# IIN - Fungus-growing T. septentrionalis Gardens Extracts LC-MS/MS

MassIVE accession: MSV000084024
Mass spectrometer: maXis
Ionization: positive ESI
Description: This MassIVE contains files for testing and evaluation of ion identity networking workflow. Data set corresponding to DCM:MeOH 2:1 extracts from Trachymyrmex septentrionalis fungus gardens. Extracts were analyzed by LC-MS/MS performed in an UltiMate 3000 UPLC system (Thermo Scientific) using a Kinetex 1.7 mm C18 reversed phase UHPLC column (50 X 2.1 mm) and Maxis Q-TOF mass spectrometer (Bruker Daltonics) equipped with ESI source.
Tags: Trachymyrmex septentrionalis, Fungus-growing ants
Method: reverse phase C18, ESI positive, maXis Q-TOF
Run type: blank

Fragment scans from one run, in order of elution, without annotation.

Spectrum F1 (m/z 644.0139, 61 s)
mz,intensity
639.9785,53
622.0319,26
614.6553,36
613.6892,27
602.0930,29
602.0353,100
601.9252,25
569.0892,24
568.7369,23
561.8813,31
538.0616,25
536.8605,26
501.0214,30
476.9680,23
475.7551,34
469.7342,33
461.0381,41
436.9872,32
393.9485,21
386.7665,30
353.9736,33
348.8680,26
331.9071,37
297.9603,31
271.8502,30
268.9453,50
197.2266,20
177.9754,38

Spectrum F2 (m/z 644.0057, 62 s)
mz,intensity
640.9892,46
640.9240,52
639.9862,55
624.0886,33
622.0953,40
602.8555,55
602.0666,81
601.9839,100
601.9249,37
601.0530,41
582.0120,38
581.9069,40
571.1379,34
562.0259,33
538.0195,60
522.0372,38
518.9980,33
517.9964,35
501.9105,44
501.6533,36
474.0014,32
449.1639,48
421.0193,34
385.8778,36
299.0000,64
288.9796,49
270.9546,51
186.9701,33

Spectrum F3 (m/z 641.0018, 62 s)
mz,intensity
620.0024,17
603.9727,17
603.0054,34
602.9664,22
602.0796,45
602.0208,100
601.9554,67
601.8920,18
562.9971,13
554.7471,12
540.0448,14
539.9952,13
518.0250,20
481.9474,10
481.3036,11
423.2418,21
417.9095,18
351.9232,28
309.9530,13

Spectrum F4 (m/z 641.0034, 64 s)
mz,intensity
641.0066,16
622.0814,13
622.0322,14
606.8471,18
603.3045,12
603.1493,13
603.0273,22
602.2019,12
602.1277,21
602.0604,62
602.0316,58
601.9940,100
601.9449,43
601.8052,15
597.9945,20
582.1884,13
582.1151,13
540.0500,11
538.6189,12
531.6972,15
478.9375,14
478.0139,15
417.9051,13
414.9937,12
344.3140,15
333.9480,12
331.9941,14
316.8211,13

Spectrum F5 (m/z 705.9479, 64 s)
mz,intensity
685.9878,21
685.9481,9
681.0204,8
679.9465,7
659.9830,5
646.0008,8
645.0256,14
644.1058,14
644.0196,100
643.8137,10
643.1209,9
603.0190,7
602.0239,30
601.9554,14
595.0231,5
573.9540,7
563.7106,8
556.9431,10
503.9359,7
477.9747,11
476.8176,8
466.7488,10
417.1244,9
353.0616,5
308.0251,5
208.0609,11

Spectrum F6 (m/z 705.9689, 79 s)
mz,intensity
705.9775,74
686.0176,11
685.9506,35
659.9866,6
657.9752,8
646.0367,10
645.9943,8
645.0236,11
644.9760,7
644.0068,100
643.9543,18
623.0245,9
622.0169,21
612.7360,11
603.0173,16
602.6487,7
602.0258,27
601.9808,28
593.3624,6
581.9919,15
555.4672,6
539.8638,7
517.9953,16
512.6793,11
447.9487,6
444.7141,11
302.8289,8
240.9185,13

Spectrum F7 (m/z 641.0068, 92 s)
mz,intensity
635.7465,7
603.0688,10
603.0032,14
602.9551,6
602.7738,12
602.1241,21
602.0474,100
601.9922,91
601.9073,31
582.9977,12
582.0085,9
540.0546,10
540.0001,14
539.9456,17
537.7050,20
536.7440,9
522.0223,19
518.0089,12
455.9378,12
349.8887,18
321.0473,18
320.9319,10
308.0648,22
295.1826,14
247.0653,20
109.0158,16

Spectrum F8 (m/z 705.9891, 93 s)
mz,intensity
705.9991,100
687.0555,9
686.1116,9
685.9700,4
645.0759,7
645.0109,18
644.2711,6
644.2156,16
644.1483,28
644.0780,24
644.0132,88
643.9313,7
643.8957,13
622.0328,10
602.1030,7
602.0651,6
582.0433,6
422.9915,7
218.9039,9

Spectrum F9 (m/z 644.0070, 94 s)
mz,intensity
640.0417,67
606.0824,28
604.0425,24
603.0322,28
602.1000,27
602.0400,100
602.0063,75
600.9950,22
599.9221,22
582.0525,32
581.9815,23
579.9572,22
542.0787,22
526.8212,33
519.7341,30
469.8764,21
457.0134,21
456.0190,47
442.7682,22
417.7168,30
413.9886,36
395.9735,20
343.1282,21
338.9850,27
321.1058,31
279.9372,28
224.0534,38
167.0243,30

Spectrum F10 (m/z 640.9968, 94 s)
mz,intensity
637.9390,7
620.6646,9
603.1146,18
603.0328,19
602.1404,18
602.0600,72
602.0212,100
600.3925,11
591.9592,9
583.0330,6
582.0829,6
582.0449,6
558.0568,13
540.1016,17
540.0314,17
538.0295,10
519.9814,9
518.0568,10
518.0035,12
509.7690,11
490.1663,15
456.0135,7
453.2441,6
373.9708,13
326.0644,12
320.0021,18
306.7925,15
300.9909,19

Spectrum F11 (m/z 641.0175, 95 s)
mz,intensity
637.2308,11
623.0497,14
603.0289,41
602.0495,100
601.9789,17
601.9305,12
601.2404,12
582.0489,13
561.9946,12
546.8210,10
546.2468,12
544.1056,16
540.0098,12
537.9982,13
524.9531,8
518.0219,12
480.0032,21
476.0121,10
455.9798,12
342.8298,11
303.9562,21
267.1515,14

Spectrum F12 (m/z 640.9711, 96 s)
mz,intensity
640.9712,41
637.8326,7
630.9752,14
617.9589,7
604.0456,6
602.9969,9
602.1589,10
602.0040,100
601.8611,9
601.7899,15
589.8696,19
584.3468,7
578.7719,12
540.0940,15
540.0198,13
539.9126,10
526.8991,14
525.1638,8
515.2274,7
512.8820,11
509.8557,13
467.8470,12
432.9199,12
392.9504,9
331.2017,13
310.9909,22
277.1529,13
207.9890,13
